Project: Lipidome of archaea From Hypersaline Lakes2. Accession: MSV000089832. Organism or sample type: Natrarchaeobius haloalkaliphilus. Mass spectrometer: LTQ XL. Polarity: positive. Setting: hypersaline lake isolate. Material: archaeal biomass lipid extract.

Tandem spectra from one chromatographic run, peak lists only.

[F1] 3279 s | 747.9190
strong (>30%): 613.347 738.323 739.074 739.769
medium (5-30%): 177.220 207.811 221.194 229.868 251.818 265.236 273.881 282.300 309.216 317.787 334.002 341.269 353.288 355.859 377.709 383.467 421.901 559.643 672.998 686.007 694.948 696.507 717.354 730.894

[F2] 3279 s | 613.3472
strong (>30%): 221.128 569.141 590.813 604.627
medium (5-30%): 133.039 176.948 243.192 266.236 283.248 287.275 309.304 311.283 353.258 371.228 382.663 397.164 398.252 405.967 450.010 503.226 520.486 525.546 560.129 561.058 569.983 582.938 591.485 595.362

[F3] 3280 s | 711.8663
strong (>30%): 591.198 703.297
medium (5-30%): 177.138 221.233 229.857 251.804 265.177 282.346 295.810 309.357 319.974 341.965 353.303 363.735 364.433 385.905 407.944 568.838 592.151 605.987 659.173 681.201 682.197 692.833 694.108 695.177 701.254 702.640

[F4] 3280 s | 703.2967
strong (>30%): 363.742 569.117 591.141 679.267
medium (5-30%): 207.757 221.194 229.772 252.318 265.106 295.755 317.917 341.773 353.266 357.274 383.879 385.999 419.281 525.236 571.120 593.114 605.497 649.755 652.193 652.799 657.111 659.197 680.845 692.426

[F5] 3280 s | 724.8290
strong (>30%): 590.875 591.634 716.291
medium (5-30%): 177.159 221.159 243.262 265.215 273.869 309.312 353.281 354.725 377.060 383.342 397.374 420.739 493.852 537.844 559.713 640.961 663.486 672.132 673.169 693.974 706.957 707.627 708.384 715.274 717.156

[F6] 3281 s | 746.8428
strong (>30%): 177.113 221.271 229.762 265.190 273.868 309.190 355.741 377.749 385.376 612.904 613.631 695.115 716.879 739.043
medium (5-30%): 282.245 317.881 326.272 341.380 353.270 400.018 421.985 552.578 596.625 694.085 695.715 717.714 729.667 730.716

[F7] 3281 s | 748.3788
strong (>30%): 613.023 738.057 739.025 739.708
medium (5-30%): 177.118 221.243 251.860 265.196 273.841 295.728 309.338 333.817 341.302 353.091 355.887 377.927 385.353 397.437 399.838 422.044 604.652 613.681 695.292 696.761 716.955 717.812 730.692 740.672

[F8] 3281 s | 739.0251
strong (>30%): 612.959 613.770 723.472
medium (5-30%): 177.167 265.197 273.806 295.788 309.173 317.912 353.431 355.810 377.826 399.943 421.848 537.874 551.677 604.635 605.299 640.908 641.821 648.862 686.397 694.062 695.196 696.392 708.439 716.384 717.077

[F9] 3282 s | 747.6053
strong (>30%): 355.936 378.093 613.159 738.228 739.208
medium (5-30%): 177.176 221.216 229.802 251.826 265.230 273.748 282.266 295.870 309.301 341.355 353.306 385.299 399.734 421.913 604.316 605.439 614.150 693.774 694.933 695.793 717.269 730.854 740.460

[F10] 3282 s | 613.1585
strong (>30%): 133.136 229.854 295.717 441.400 494.321 502.792 538.724 569.037 570.346 591.018 604.460
medium (5-30%): 161.181 199.195 265.070 284.192 318.386 338.674 353.373 372.186 406.305 415.427 472.447 492.725 525.537 574.004 582.049 594.600 605.280

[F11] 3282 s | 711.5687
strong (>30%): 591.141 703.160
medium (5-30%): 177.084 221.204 251.752 265.229 273.808 295.940 309.301 313.315 319.725 341.961 353.284 357.223 364.059 385.711 407.818 471.855 568.810 592.099 659.131 680.919 681.713 692.945 693.955 694.727 701.012 701.840

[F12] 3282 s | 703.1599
strong (>30%): 221.184 244.141 251.857 265.316 273.787 309.300 317.794 326.305 353.225 363.957 384.452 385.745 397.490 406.014 441.400 443.415 537.675 546.990 568.893 569.560 591.138 659.330 671.194 679.293 680.915 686.542 692.311
medium (5-30%): 238.260

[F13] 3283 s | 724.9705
strong (>30%): 591.221 716.251
medium (5-30%): 221.097 229.850 251.903 265.292 295.735 309.304 339.417 353.385 354.955 377.028 383.210 383.945 398.956 399.873 582.128 592.182 597.289 649.942 663.284 672.203 693.719 694.722 706.791 707.713 715.158 717.205

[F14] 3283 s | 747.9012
strong (>30%): 613.240 738.226 739.259
medium (5-30%): 221.200 251.754 265.225 273.804 282.239 295.768 309.222 317.821 326.339 341.398 353.246 355.721 377.945 383.763 385.284 399.831 421.675 552.637 614.157 694.967 695.661 717.019 717.693 730.134 740.418

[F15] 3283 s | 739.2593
strong (>30%): 613.032
medium (5-30%): 174.864 221.221 229.748 267.241 283.230 309.362 327.375 332.005 340.989 353.092 354.988 355.924 370.387 383.189 493.673 508.409 538.197 575.004 604.596 608.242 614.056 620.019 664.120 694.159 694.974 716.689 723.594

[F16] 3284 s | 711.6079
strong (>30%): 251.825 591.135 659.182 694.307 701.213 702.319 703.074 703.741
medium (5-30%): 177.158 221.230 229.826 265.249 273.729 309.246 313.296 339.830 342.044 353.254 357.278 363.719 385.793 407.991 568.789 569.782 592.137 681.284 692.128 693.190

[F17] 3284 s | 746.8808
strong (>30%): 613.208 738.934
medium (5-30%): 177.073 221.204 265.199 273.844 282.342 295.713 309.300 317.784 326.224 341.331 353.219 355.288 356.031 377.782 400.110 422.004 449.747 614.018 641.770 695.014 695.643 717.034 717.873 723.456 730.584 737.909

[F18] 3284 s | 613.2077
strong (>30%): 221.282 251.754 296.319 317.102 375.391 470.922 515.652 516.482 547.383 560.548 569.009 590.978 604.500
medium (5-30%): 230.257 243.151 250.809 272.817 273.842 318.665 353.335 405.078 493.806 502.811 537.307 551.791 569.878 591.781 605.516

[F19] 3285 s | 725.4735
strong (>30%): 591.153 716.006 716.755
medium (5-30%): 177.147 221.126 229.814 251.878 265.141 295.694 309.333 326.200 339.422 353.252 354.664 377.007 383.384 398.902 420.892 471.532 516.149 592.022 662.992 672.295 694.247 706.722 707.465 708.306 715.065

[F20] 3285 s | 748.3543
strong (>30%): 613.191 738.239 739.273
medium (5-30%): 199.255 229.764 265.237 282.323 295.702 309.236 326.395 334.026 341.213 353.300 355.969 378.014 385.280 399.923 421.798 516.061 614.144 686.145 695.356 717.061 717.670 729.617 730.794 740.379
weak (<5%): 398.965

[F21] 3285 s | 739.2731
strong (>30%): 177.220 221.196 273.835 282.243 355.804 377.752 613.033 723.572
medium (5-30%): 309.236 327.332 341.397 376.708 383.343 398.678 415.457 432.509 441.537 443.830 508.672 550.616 559.856 562.819 583.682 596.692 604.214 685.607 694.192 696.000

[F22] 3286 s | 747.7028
strong (>30%): 613.153 738.231 739.238
medium (5-30%): 221.195 229.812 251.817 265.218 282.282 309.299 317.669 326.307 334.103 341.301 353.372 356.013 377.174 378.028 385.338 397.355 399.840 493.927 515.955 614.288 695.024 695.938 716.691 717.491 740.447

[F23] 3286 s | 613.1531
strong (>30%): 229.808 309.171 569.580 590.850 604.901
medium (5-30%): 133.069 177.206 199.183 239.087 243.082 252.311 295.860 308.068 354.307 396.305 397.390 406.128 440.428 460.044 502.432 503.063 560.185 561.057 568.810 591.477 593.581 595.240 605.711

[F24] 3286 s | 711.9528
strong (>30%): 591.625 701.839 703.047 703.819
medium (5-30%): 177.167 221.073 229.796 251.798 265.246 273.752 295.872 309.226 313.323 341.968 353.395 357.325 363.912 385.996 569.148 590.882 659.241 681.027 681.747 692.220 693.151 693.937 694.715 701.028

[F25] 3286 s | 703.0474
strong (>30%): 177.080 251.790 265.251 313.320 569.130 590.841 591.624 659.033 679.387
medium (5-30%): 221.209 282.242 309.295 318.078 326.371 339.770 341.992 362.009 383.952 385.825 407.807 494.093 515.840 518.886 570.000 625.988 637.246 692.097 692.914

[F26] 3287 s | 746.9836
strong (>30%): 221.196 613.175 737.956 738.936
medium (5-30%): 177.155 229.753 251.724 265.137 282.272 334.000 341.325 353.264 355.672 377.919 385.386 397.292 398.680 399.755 421.735 591.104 597.776 614.067 673.294 694.154 695.241 717.391 729.015 730.537

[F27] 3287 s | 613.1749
strong (>30%): 273.698 604.560
medium (5-30%): 177.193 199.172 228.939 243.066 250.719 272.718 295.798 317.937 326.285 344.701 372.119 384.269 406.184 426.731 432.406 470.767 476.335 493.987 516.164 547.238 560.567 569.247 582.861 590.773 591.682 605.563

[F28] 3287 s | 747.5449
strong (>30%): 221.217 613.176 738.119 738.995
medium (5-30%): 177.168 229.764 243.157 251.970 265.142 273.735 282.335 309.329 341.179 353.278 356.000 377.717 385.354 399.866 421.906 591.268 604.314 614.164 695.280 717.306 729.665 730.775 739.665 740.396

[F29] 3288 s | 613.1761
strong (>30%): 177.022 199.190 251.778 265.751 273.809 294.971 353.154 568.898 591.190 591.951 604.487 605.126
medium (5-30%): 283.307 295.750 327.343 397.040 398.026 427.777 437.004 458.889 494.174 529.342 560.340 565.372 569.645 575.478 582.755 595.647

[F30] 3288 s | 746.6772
strong (>30%): 177.160 221.216 229.793 251.834 265.208 355.963 385.232 612.946 613.617 695.339 738.071 739.104
medium (5-30%): 243.303 282.313 309.281 326.188 333.768 339.270 341.243 353.268 377.695 398.888 399.905 421.901 515.857 694.307 717.098 730.809
